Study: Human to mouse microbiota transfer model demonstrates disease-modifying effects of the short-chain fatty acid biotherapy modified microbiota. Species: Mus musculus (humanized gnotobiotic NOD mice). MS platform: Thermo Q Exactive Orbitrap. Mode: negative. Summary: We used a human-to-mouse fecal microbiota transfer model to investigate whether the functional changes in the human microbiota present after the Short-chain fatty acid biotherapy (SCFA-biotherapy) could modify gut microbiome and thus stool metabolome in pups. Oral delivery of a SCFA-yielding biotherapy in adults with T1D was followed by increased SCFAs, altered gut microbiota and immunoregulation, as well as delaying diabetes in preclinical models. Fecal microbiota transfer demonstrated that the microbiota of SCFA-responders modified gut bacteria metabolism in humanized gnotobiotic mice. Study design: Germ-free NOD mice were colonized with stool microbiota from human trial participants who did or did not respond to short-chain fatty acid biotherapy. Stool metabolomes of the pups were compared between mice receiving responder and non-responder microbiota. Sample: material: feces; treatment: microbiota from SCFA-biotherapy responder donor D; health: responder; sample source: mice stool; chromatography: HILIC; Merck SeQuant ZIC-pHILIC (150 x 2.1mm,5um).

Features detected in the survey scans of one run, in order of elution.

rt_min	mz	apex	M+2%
10.16	243.0983	4.8e5	-
10.16	267.0178	3.4e5	-
10.16	159.0662	2.7e5	-
10.16	350.1354	2.4e5	-
10.16	222.0774	2.2e5	-
10.17	157.0131	1.0e6	-
10.17	230.0666	8.2e5	-
10.17	273.0384	5.0e5	-
10.17	141.0192	4.2e5	-
10.17	421.1296	2.7e5	-
10.17	235.0255	2.0e5	-
10.20	398.0745	2.3e6	-
10.20	306.0977	4.0e5	-
10.20	172.0250	3.6e5	-
10.20	325.1402	2.4e5	-
10.20	282.0973	2.4e5	-
10.20	258.0762	2.3e5	-
10.20	187.0247	2.2e5	-
10.20	237.0405	2.2e5	-
10.20	209.0467	2.1e5	-
10.22	249.0615	2.0e6	-
10.22	228.0989	1.6e6	-
10.22	201.0405	1.4e6	-
10.22	303.1574	4.7e5	-
10.22	412.1866	2.2e5	-
10.22	349.2016	2.2e5	-
10.23	797.1565	9.5e5	-
10.23	112.0515	4.0e5	-
10.23	270.0734	2.5e5	-
10.25	220.0726	1.0e6	-
10.25	273.1819	7.8e5	-
10.25	248.0650	4.7e5	-
10.25	431.0829	3.6e5	-
10.25	663.3628	3.0e5	-
10.25	195.0661	2.9e5	-
10.25	191.0200	2.6e5	-
10.26	235.0822	1.6e6	-
10.26	110.0359	1.1e6	-
10.26	282.1216	5.4e5	-
10.26	379.0964	4.1e5	-
10.26	570.1344	3.9e5	-
10.26	539.1387	3.0e5	-
10.26	304.6145	2.2e5	-
10.26	326.0879	2.1e5	-
10.26	186.0882	2.1e5	-
10.28	239.0671	1.3e6	-
10.28	213.0078	7.0e5	-
10.28	246.0876	4.1e5	-
10.28	87.0086	3.8e5	-
10.28	223.0821	3.2e5	-
10.28	100.0403	2.5e5	-
10.28	769.1579	2.0e5	-
10.30	155.0825	3.4e5	-
10.30	404.1666	3.3e5	-
10.30	196.0724	3.1e5	-
10.30	135.0663	2.9e5	-
10.30	140.0353	2.4e5	-
10.30	195.0328	2.2e5	-
10.31	176.0465	1.1e6	-
10.31	153.0391	3.0e5	-
10.31	346.1141	2.9e5	-
10.31	156.0303	2.5e5	-
10.31	174.0031	2.5e5	-
10.33	284.0439	1.1e6	-
10.33	307.1299	8.5e5	-
10.33	307.0834	7.7e5	-
10.33	193.0504	2.0e5	-
10.34	91.0399	1.4e6	-
10.34	129.0193	3.5e5	-
10.34	326.1109	3.0e5	-
10.34	319.1034	2.8e5	-
10.34	210.0884	2.4e5	-
10.34	390.1641	2.4e5	-
10.34	231.1237	2.3e5	-
10.36	253.1306	5.1e5	-
10.36	184.0250	2.6e5	-
10.36	387.1882	2.5e5	-
10.36	433.1132	2.4e5	-
10.37	289.1654	3.6e5	-
10.37	225.0308	3.0e5	-
10.39	297.1092	1.2e6	-
10.39	265.0934	4.2e5	-
10.39	334.1140	3.0e5	-
10.39	294.0842	3.0e5	-
10.39	278.1245	2.4e5	-
10.40	271.0819	1.0e6	-
10.40	363.1421	8.6e5	-
10.40	396.1287	4.8e5	-
10.40	153.0303	4.2e5	-
10.40	173.0104	3.2e5	-
10.40	271.1028	3.0e5	-
10.40	94.0297	2.7e5	-
10.40	258.0767	2.5e5	-
10.42	320.0776	1.3e6	-
10.42	211.0722	4.7e5	-
10.42	321.1089	4.0e5	-
10.42	380.0940	3.7e5	-
10.42	291.0179	2.2e5	-
10.42	302.1242	2.1e5	-
10.43	91.0399	2.2e6	-
10.43	157.0506	9.1e5	-
10.43	152.0356	6.5e5	-
10.43	317.1239	6.5e5	-
10.43	767.1447	6.1e5	-
10.43	159.5352	4.2e5	-
10.43	381.0757	3.1e5	-
10.43	457.1552	2.6e5	-
10.43	246.9891	2.2e5	-
10.43	258.1457	2.2e5	-
10.43	385.0923	2.2e5	-
10.43	140.0352	2.0e5	-
10.45	270.0979	2.5e6	-
10.45	205.0352	1.9e6	-
10.45	173.0455	1.0e6	-
10.45	338.1101	8.9e5	-
10.45	224.0545	5.0e5	-
10.45	192.0877	4.3e5	-
10.45	465.2346	4.2e5	-
10.45	263.0229	3.4e5	-
10.45	275.1025	3.3e5	-
10.45	677.3420	2.8e5	-
10.45	177.0768	2.8e5	-
10.45	343.0822	2.5e5	-
10.45	282.0616	2.2e5	-
10.45	147.0450	2.2e5	-
10.45	383.1450	2.0e5	-
10.45	288.0854	2.0e5	-
10.46	155.0349	1.1e6	-
10.46	191.0129	9.2e5	-
10.46	287.1026	6.2e5	-
10.46	216.0597	2.5e5	-
10.46	309.0598	2.1e5	-
10.48	283.0942	1.5e6	-
10.48	232.1140	3.6e5	-
10.48	224.9845	2.8e5	-
10.48	202.1080	2.0e5	-
10.49	173.0566	2.3e6	-
10.49	527.1604	9.7e5	-
10.49	134.0491	9.5e5	-
10.49	186.0407	3.9e5	-
10.49	263.0661	3.7e5	-
10.49	180.0445	3.6e5	-
10.49	321.0818	3.4e5	-
10.49	274.0468	3.2e5	-
10.49	397.1910	3.0e5	-
10.49	217.0824	2.5e5	-
10.49	401.1075	2.5e5	-
10.49	85.0293	2.1e5	-
10.51	331.0127	1.4e6	-
10.51	273.0976	3.2e5	-
10.51	677.4949	2.4e5	-
10.52	94.9805	1.8e6	-
10.52	127.0400	1.1e6	-
10.52	361.1137	6.9e5	-
10.52	335.1341	6.3e5	-
10.52	478.1125	3.1e5	-
10.52	248.0173	2.9e5	-
10.52	314.0877	2.6e5	-
10.52	250.0934	2.5e5	-
10.52	191.0202	2.3e5	-
10.54	252.0988	2.3e6	-
10.54	345.0797	6.9e5	-
10.54	87.0087	4.3e5	-
10.54	441.1024	3.9e5	-
10.54	129.0386	3.9e5	-
10.54	251.0559	3.8e5	-
10.54	455.1758	3.5e5	-
10.54	328.1517	3.2e5	-
10.54	768.1469	3.1e5	-
10.54	292.0819	2.9e5	-
10.54	129.0557	2.7e5	-
10.54	387.1398	2.5e5	-
10.55	184.0613	2.3e6	-
10.55	396.1887	1.2e6	-
10.55	232.0826	9.9e5	-
10.55	370.0597	6.4e5	-
10.55	307.1031	4.6e5	-
10.55	199.0975	4.5e5	-
10.55	165.0026	4.5e5	-
10.55	150.0558	3.4e5	-
10.55	218.1116	3.1e5	-
10.55	358.1136	2.7e5	-
10.55	172.0251	2.4e5	-
10.55	151.0261	2.3e5	-
10.55	108.0504	2.2e5	-
10.55	799.1687	2.2e5	-
10.55	99.0450	2.1e5	-
10.57	181.5719	8.1e5	-
10.57	255.0432	5.2e5	-
10.57	229.1079	4.7e5	-
10.57	339.1558	3.1e5	-
10.57	355.1505	2.7e5	-
10.57	399.1509	2.6e5	-
10.58	268.0823	1.2e6	-
10.58	537.1238	1.1e6	-
10.58	297.0360	6.7e5	-
10.58	399.0816	5.3e5	-
10.58	121.0406	4.3e5	-
10.58	329.1353	4.1e5	-
10.58	367.1142	3.1e5	-
